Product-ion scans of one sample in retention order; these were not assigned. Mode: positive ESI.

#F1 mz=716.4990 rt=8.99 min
-----
#1 115.0737 24
#2 117.0891 12
#3 387.2341 15
#4 409.2687 11
#5 447.2936 11
#6 496.3294 11
#7 713.4744 100
#8 713.9763 88
#9 714.4776 42
#10 714.9846 15
-----

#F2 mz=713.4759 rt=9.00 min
-----
#1 115.0740 12
#2 117.0892 8
#3 137.1057 4
#4 175.1332 5
#5 387.2368 6
#6 445.2784 7
#7 447.2923 4
#8 563.3792 5
#9 679.4666 5
#10 713.4739 100
-----

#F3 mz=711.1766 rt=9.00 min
-----
#1 108.0842 50
#2 115.0737 68
#3 117.0896 49
#4 175.1315 32
#5 233.1745 25
#6 365.1383 32
#7 447.2953 34
#8 690.4786 41
#9 690.9759 30
#10 709.4614 100
-----

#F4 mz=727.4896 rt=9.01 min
-----
#1 337.1051 3
#2 725.4961 72
#3 725.8311 100
#4 727.4896 94
-----

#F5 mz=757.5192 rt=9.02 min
-----
#1 365.1367 1
#2 753.9877 1
#3 754.4726 1
#4 754.9960 1
#5 755.4979 1
#6 757.5186 100
-----

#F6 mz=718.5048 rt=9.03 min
-----
#1 115.0739 39
#2 175.1307 40
#3 389.2500 40
#4 409.2661 64
#5 438.2877 57
#6 467.3104 51
#7 467.8107 36
#8 496.3308 34
#9 714.9800 100
#10 715.4845 43
-----

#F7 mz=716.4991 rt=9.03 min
-----
#1 380.2437 4
#2 438.2871 5
#3 467.3083 5
#4 496.3295 5
#5 690.4720 6
#6 690.9724 5
#7 713.4741 100
#8 713.9752 80
#9 714.4765 38
#10 714.9772 13
-----

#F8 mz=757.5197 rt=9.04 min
-----
#1 754.5059 1
#2 757.5198 100
-----

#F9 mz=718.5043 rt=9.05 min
-----
#1 409.2675 48
#2 409.7671 34
#3 438.2900 55
#4 447.2908 37
#5 467.3092 76
#6 496.3288 61
#7 505.3351 36
#8 554.3759 39
#9 714.9794 100
#10 715.4875 33
-----

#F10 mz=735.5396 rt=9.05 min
-----
#1 87.0429 31
#2 108.0847 100
#3 115.0742 35
#4 117.0892 88
#5 137.1048 27
#6 157.1211 42
#7 175.1313 84
#8 176.1359 19
#9 233.1731 39
#10 309.2260 22
-----

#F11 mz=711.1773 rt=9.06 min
-----
#1 108.0846 32
#2 117.0881 35
#3 175.1298 35
#4 262.2523 100
#5 365.1343 45
#6 366.1380 43
#7 505.3378 36
#8 690.4703 85
#9 690.9733 54
#10 709.4149 97
-----

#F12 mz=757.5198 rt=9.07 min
-----
#1 756.5141 3
#2 757.0106 2
#3 757.5194 100
-----

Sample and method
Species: Homo sapiens
MS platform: maXis
Preparation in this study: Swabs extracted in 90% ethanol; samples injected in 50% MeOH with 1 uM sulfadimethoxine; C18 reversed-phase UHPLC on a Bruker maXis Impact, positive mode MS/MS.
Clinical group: pregnant
Method: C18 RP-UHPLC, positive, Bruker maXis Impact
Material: rectal swab
Treatment: after probiotic supplement
Project: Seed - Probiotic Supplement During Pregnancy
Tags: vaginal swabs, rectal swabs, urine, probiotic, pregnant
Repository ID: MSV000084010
